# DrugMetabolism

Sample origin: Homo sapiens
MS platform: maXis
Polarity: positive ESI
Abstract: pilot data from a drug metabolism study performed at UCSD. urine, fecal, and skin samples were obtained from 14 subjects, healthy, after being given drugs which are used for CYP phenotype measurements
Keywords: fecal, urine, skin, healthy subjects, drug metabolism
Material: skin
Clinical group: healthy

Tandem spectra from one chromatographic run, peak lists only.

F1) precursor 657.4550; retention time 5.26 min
#ProductMz|rel_int %
133.081|1
175.132|1
177.104|1
178.117|1
221.136|1
227.235|1
265.164|1
291.190|1
291.226|1
337.113|1
346.199|1
376.263|1
417.305|1
419.308|1
459.286|1
460.345|1
475.298|1
499.386|1
653.851|1
653.942|1
654.386|1
654.442|3
654.919|1
655.291|1
655.440|5
655.500|3
657.454|100

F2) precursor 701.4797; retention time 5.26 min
#ProductMz|rel_int %
97.097|1
121.067|1
133.099|1
163.103|1
175.137|1
177.108|2
193.122|1
215.126|1
221.137|1
227.144|1
249.167|1
269.184|1
283.216|1
297.205|1
311.204|1
317.178|1
336.228|1
337.106|1
365.128|1
383.297|1
438.793|1
481.295|1
492.310|1
664.468|1
681.504|1
697.479|1
697.902|2
697.954|2
698.398|2
698.493|2
698.562|1
698.722|1
698.923|1
698.962|1
699.465|5
701.480|100

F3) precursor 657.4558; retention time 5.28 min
#ProductMz|rel_int %
117.089|1
121.098|1
133.083|1
177.111|1
215.817|1
216.135|1
221.080|1
221.136|1
324.206|1
337.104|1
380.241|1
393.262|1
449.300|1
503.313|1
642.480|1
642.528|1
652.932|1
653.372|1
653.936|2
654.458|1
654.493|1
654.534|1
654.940|1
655.333|1
655.440|6
655.526|1
655.895|1
657.456|100

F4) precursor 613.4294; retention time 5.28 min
#ProductMz|rel_int %
89.053|2
99.112|1
113.129|1
133.084|1
137.129|1
149.049|1
155.174|1
177.109|2
181.125|1
186.786|1
197.225|1
216.111|1
221.141|1
245.190|1
279.230|1
285.282|1
295.227|1
299.187|1
333.177|1
393.306|1
411.362|1
593.822|1
594.482|1
595.520|1
596.443|1
609.911|1
610.329|1
610.384|1
610.422|2
610.480|1
610.903|1
611.358|1
611.411|4
611.531|1
611.903|1
613.428|100

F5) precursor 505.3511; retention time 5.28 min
#ProductMz|rel_int %
87.040|1
89.055|1
99.076|1
111.108|1
149.058|1
149.090|1
153.152|1
159.112|1
163.109|1
198.076|1
208.126|1
221.141|1
225.106|2
257.194|1
261.180|1
265.147|1
275.214|1
276.285|1
283.177|1
286.189|1
297.188|1
305.149|1
307.150|1
327.182|1
337.163|1
447.308|1
462.323|1
485.360|1
489.385|1
502.328|2
502.378|13
503.259|1
503.329|4
503.373|5
503.836|1
505.349|100

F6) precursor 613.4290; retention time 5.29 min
#ProductMz|rel_int %
89.054|1
133.082|2
137.128|1
187.073|1
216.122|1
248.910|1
279.226|1
283.267|1
365.261|1
381.312|1
425.325|1
443.381|1
593.453|1
595.430|1
597.479|1
609.901|2
610.412|2
610.908|1
611.409|3
611.458|1
611.496|1
611.661|1
611.901|1
613.428|100

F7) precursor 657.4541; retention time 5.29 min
#ProductMz|rel_int %
97.095|1
161.100|1
215.132|1
225.155|1
233.073|1
238.179|1
243.144|1
265.135|1
272.182|1
283.189|1
285.182|1
286.294|1
349.219|1
353.267|1
355.218|1
373.297|1
380.256|1
439.365|1
449.302|1
491.325|1
525.861|1
620.425|1
623.491|1
643.158|1
648.750|1
652.441|1
653.446|1
653.935|4
654.373|1
654.426|2
654.506|2
655.365|1
655.444|9
657.453|100

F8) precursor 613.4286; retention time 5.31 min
#ProductMz|rel_int %
111.117|1
133.074|1
149.041|1
149.061|1
175.081|1
189.092|1
195.120|1
219.124|1
241.138|1
247.211|1
285.004|1
294.236|1
295.223|1
297.280|1
317.179|1
321.662|1
349.191|1
373.082|1
393.232|1
398.327|1
400.235|1
417.244|1
423.319|1
532.880|1
555.376|1
581.768|1
594.444|1
595.429|1
609.823|1
609.905|5
610.308|1
610.343|2
610.414|3
611.328|1
611.421|6
613.429|100

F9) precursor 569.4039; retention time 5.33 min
#ProductMz|rel_int %
81.024|2
89.054|1
108.080|1
115.069|2
157.101|2
175.133|1
185.116|3
186.116|1
206.131|1
215.131|1
243.152|1
271.152|1
277.224|1
289.181|1
307.172|1
317.287|1
338.247|1
363.284|1
375.238|1
393.351|1
395.237|1
441.363|1
518.332|1
523.419|1
553.442|1
562.092|1
565.891|1
566.311|2
566.373|3
566.435|1
566.565|1
566.638|1
567.316|3
567.383|4
567.420|2
569.401|100

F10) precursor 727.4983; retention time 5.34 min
#ProductMz|rel_int %
89.052|2
109.056|2
113.129|2
127.068|2
133.068|2
139.138|2
184.120|2
195.150|2
205.156|2
265.174|2
291.190|2
309.238|2
310.165|2
313.249|2
315.294|2
331.118|2
350.262|2
398.773|2
413.283|2
433.263|2
457.363|2
505.341|2
557.872|2
687.556|2
718.961|3
723.945|2
724.389|2
724.461|6
724.523|6
724.971|2
725.385|2
725.482|12
725.523|9
725.955|2
727.497|100

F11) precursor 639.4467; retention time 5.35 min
#ProductMz|rel_int %
113.129|1
125.096|2
133.084|3
149.054|2
165.067|1
171.098|2
193.158|1
211.145|2
234.151|2
260.137|2
261.121|2
289.225|1
295.166|1
310.249|1
321.244|2
325.205|3
331.163|2
333.205|1
337.103|3
370.282|2
385.239|2
403.283|2
455.316|2
459.275|2
485.387|2
573.377|2
599.391|1
602.551|1
620.931|2
636.367|4
636.404|5
636.476|2
637.337|4
637.408|8
637.459|4
639.444|100

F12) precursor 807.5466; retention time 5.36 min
#ProductMz|rel_int %
87.027|1
89.053|2
149.059|1
151.144|1
283.264|2
284.270|1
285.124|1
292.201|1
327.204|1
328.196|1
337.101|1
365.133|5
369.295|1
383.335|1
389.784|1
405.233|1
423.312|1
463.316|1
464.335|1
489.221|1
493.362|1
495.292|1
497.339|1
553.332|1
796.340|1
803.475|3
803.545|16
803.941|1
804.018|1
804.471|3
804.555|10
805.006|2
805.462|3
805.562|20
805.898|1
807.545|100

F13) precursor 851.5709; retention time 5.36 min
#ProductMz|rel_int %
131.068|2
133.086|3
136.104|2
191.135|2
201.098|2
215.144|2
227.129|2
259.228|2
283.255|2
395.181|2
397.368|2
423.328|2
455.238|2
459.334|2
464.319|2
468.318|2
471.347|2
487.294|2
517.383|2
527.065|2
536.295|2
537.332|2
554.307|2
694.430|2
712.938|2
715.466|2
716.506|2
771.232|2
803.492|2
847.505|5
847.585|10
848.494|3
848.569|17
849.589|35
850.009|2
851.571|100

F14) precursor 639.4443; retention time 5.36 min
#ProductMz|rel_int %
89.055|1
125.095|1
137.091|1
149.056|2
225.143|1
246.222|1
276.276|1
283.260|4
284.262|2
289.164|1
293.194|1
299.255|2
305.166|1
309.210|1
311.208|1
325.204|1
326.200|1
331.235|1
337.108|4
409.782|1
438.346|2
496.339|1
502.062|1
587.388|2
615.415|1
621.477|1
629.910|1
635.724|1
636.386|3
636.419|3
636.459|2
636.902|2
637.280|1
637.428|8
637.492|2
639.445|100

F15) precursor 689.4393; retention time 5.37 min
#ProductMz|rel_int %
99.110|6
125.056|3
166.126|4
175.146|3
221.243|4
247.208|5
274.226|3
283.255|5
284.267|5
303.180|3
321.130|3
327.160|3
348.268|3
350.191|3
365.130|4
366.141|6
400.313|4
453.308|3
482.368|3
574.598|5
589.349|4
631.325|3
631.434|9
632.447|4
665.415|3
672.513|3
672.636|3
685.438|7
685.484|8
685.933|6
686.487|15
686.529|5
687.423|13
687.492|33
687.915|11
689.445|100

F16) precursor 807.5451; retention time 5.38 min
#ProductMz|rel_int %
90.064|2
103.034|1
108.082|1
151.109|1
175.127|2
202.108|2
215.123|2
253.145|1
255.162|1
260.173|1
263.221|1
298.879|2
309.280|2
310.207|1
338.108|1
365.127|2
366.133|1
419.342|1
433.336|3
455.312|1
509.301|1
510.298|2
551.316|1
617.280|1
795.523|1
803.547|12
803.981|1
804.073|1
804.544|9
804.916|2
804.959|3
805.016|2
805.409|3
805.555|23
805.984|2
807.544|100

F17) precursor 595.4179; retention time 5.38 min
#ProductMz|rel_int %
81.064|1
89.052|3
133.081|4
139.111|2
181.989|1
188.100|1
204.130|1
216.130|2
247.134|1
260.140|1
277.214|2
282.274|1
283.267|2
300.183|1
311.123|1
315.290|1
409.126|3
415.363|2
422.368|1
444.360|1
448.257|1
457.339|1
465.182|2
529.377|1
559.405|2
567.437|1
575.080|1
575.460|1
592.409|2
592.486|2
592.694|1
593.346|2
593.392|6
593.436|4
593.894|1
595.418|100

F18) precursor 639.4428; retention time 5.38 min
#ProductMz|rel_int %
85.096|2
89.054|3
114.131|2
118.091|2
151.089|2
187.129|2
209.150|2
214.124|2
235.158|2
245.124|2
267.183|2
283.272|3
284.275|2
293.212|3
326.173|2
326.201|2
337.102|2
353.216|2
367.259|2
369.247|2
412.324|2
441.305|2
442.324|2
515.364|2
551.352|3
601.317|2
608.936|2
609.415|2
628.398|2
636.405|5
636.474|2
636.512|2
637.331|4
637.416|9
637.902|4
639.443|100

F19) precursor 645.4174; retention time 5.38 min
#ProductMz|rel_int %
89.054|6
114.130|2
115.073|4
130.052|3
133.082|4
149.058|3
161.141|4
175.132|4
181.129|2
185.076|2
195.151|3
207.103|2
233.173|3
250.118|5
251.120|4
265.101|3
323.264|3
335.184|3
337.102|5
346.155|3
373.301|3
409.770|2
453.319|2
455.346|2
529.350|3
532.790|4
542.356|2
629.459|3
641.666|2
641.891|4
642.440|12
642.869|3
643.435|19
643.479|17
643.894|4
645.419|100

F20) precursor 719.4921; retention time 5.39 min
#ProductMz|rel_int %
99.112|1
133.081|1
241.142|1
715.494|3
715.892|1
716.501|4
716.948|1
717.510|12
717.963|1
719.492|100

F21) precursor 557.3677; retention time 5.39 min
#ProductMz|rel_int %
81.017|2
84.083|2
87.035|3
89.056|2
117.089|3
122.090|2
133.080|6
143.108|2
201.138|2
217.185|2
219.130|2
220.045|2
232.124|1
255.144|2
258.158|2
262.133|2
319.140|4
322.268|2
330.690|2
387.223|2
399.313|2
446.785|2
479.388|2
480.415|2
503.301|2
540.401|2
541.419|2
548.174|1
552.560|2
553.838|2
554.366|2
554.404|4
554.881|4
555.387|12
555.474|2
557.367|100

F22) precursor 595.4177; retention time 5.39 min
#ProductMz|rel_int %
89.055|3
117.081|3
118.044|1
126.086|1
133.084|2
151.137|1
153.134|2
172.082|1
175.093|2
175.130|3
237.051|2
277.222|3
279.178|1
283.258|1
297.229|1
298.238|1
348.305|2
373.833|2
381.274|2
381.341|1
386.263|1
399.296|2
409.129|2
415.258|3
466.201|2
469.256|1
502.351|1
502.410|1
557.460|2
574.458|2
577.470|2
592.363|2
592.433|2
593.403|6
593.900|2
595.418|100

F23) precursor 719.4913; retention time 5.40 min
#ProductMz|rel_int %
89.053|1
165.124|1
175.130|1
177.114|1
191.076|1
203.176|1
227.125|1
252.146|1
284.271|1
305.871|1
309.274|1
315.289|1
365.133|1
394.217|1
397.332|1
404.257|1
410.265|1
463.233|1
465.365|1
529.319|1
532.859|1
575.398|1
603.412|1
620.335|1
633.765|1
687.436|1
699.451|1
700.534|1
715.463|3
715.496|3
716.489|11
716.625|1
716.954|2
717.288|1
717.507|14
719.492|100

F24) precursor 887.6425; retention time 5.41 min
#ProductMz|rel_int %
133.080|1
149.052|1
192.111|1
199.131|3
263.199|1
327.171|1
355.219|1
371.228|1
389.197|1
411.364|1
417.299|1
427.332|2
439.361|1
441.383|1
444.359|1
463.309|1
471.829|1
483.341|1
511.335|1
529.330|1
535.281|1
551.314|2
558.738|1
573.401|4
574.380|1
641.432|1
883.596|8
883.664|2
884.049|1
884.563|2
884.595|4
884.648|1
885.489|2
885.624|11
886.039|1
887.643|100

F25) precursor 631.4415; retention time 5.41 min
#ProductMz|rel_int %
89.054|1
149.066|1
335.223|1
337.237|1
385.295|1
481.277|1
627.449|1
628.402|1
628.450|6
629.452|13
631.440|100

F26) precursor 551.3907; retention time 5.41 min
#ProductMz|rel_int %
85.099|2
89.053|1
108.052|1
133.083|2
134.104|1
153.123|1
177.128|1
178.117|2
183.200|2
191.070|2
198.113|2
215.200|1
240.133|1
243.167|1
271.069|1
271.267|1
281.061|2
296.197|1
323.264|2
337.105|2
355.069|2
371.092|1
371.228|4
427.791|1
449.272|1
451.273|1
471.355|2
493.286|1
533.410|1
542.867|1
548.370|2
548.614|2
549.301|6
549.385|7
551.391|100

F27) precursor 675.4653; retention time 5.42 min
#ProductMz|rel_int %
111.075|1
133.081|1
140.113|1
157.094|1
173.076|1
211.179|1
215.087|1
263.159|1
279.198|1
283.243|1
283.263|1
284.261|1
299.262|1
309.276|1
337.101|5
338.105|1
365.137|12
366.144|1
373.236|1
387.246|1
419.201|1
461.274|1
596.388|1
598.250|1
654.628|1
661.369|1
667.221|1
671.358|1
671.436|4
672.436|13
672.461|12
672.926|1
672.963|1
673.485|16
673.937|1
675.465|100

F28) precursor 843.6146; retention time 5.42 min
#ProductMz|rel_int %
133.080|2
135.039|1
139.107|1
141.061|1
222.144|1
233.176|1
337.114|1
341.293|1
365.139|1
372.326|1
379.319|2
380.320|3
395.279|1
443.331|1
469.341|1
483.340|1
485.343|1
487.405|1
499.296|1
502.239|3
503.244|1
509.400|1
587.387|1
671.482|1
713.463|1
771.452|1
815.070|1
839.567|10
839.675|2
840.025|1
840.064|2
840.576|7
840.655|2
840.957|1
841.591|14
843.615|100

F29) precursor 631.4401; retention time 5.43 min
#ProductMz|rel_int %
127.082|1
133.078|1
169.120|1
177.106|1
199.120|1
221.131|1
228.239|1
239.145|1
284.251|1
303.217|1
317.219|1
324.669|1
335.220|3
336.235|1
337.080|1
337.119|1
345.238|1
349.234|1
351.176|1
436.369|1
441.333|1
453.389|1
464.319|1
611.428|1
620.886|1
627.398|2
627.458|2
628.270|1
628.415|17
628.516|1
629.450|18
629.912|1
631.440|100

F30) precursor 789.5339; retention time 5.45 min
#ProductMz|rel_int %
89.053|1
133.081|1
157.121|1
163.073|1
283.162|1
293.219|1
295.235|1
309.276|2
310.278|2
311.288|1
327.215|1
337.110|3
365.133|3
373.188|1
415.360|1
475.318|4
476.324|2
485.326|1
508.285|1
553.348|1
657.396|1
675.461|3
731.495|1
731.514|1
732.513|1
770.543|1
785.411|1
785.482|2
785.556|9
786.450|2
786.542|5
786.579|6
787.454|3
787.564|8
788.015|1
789.533|100
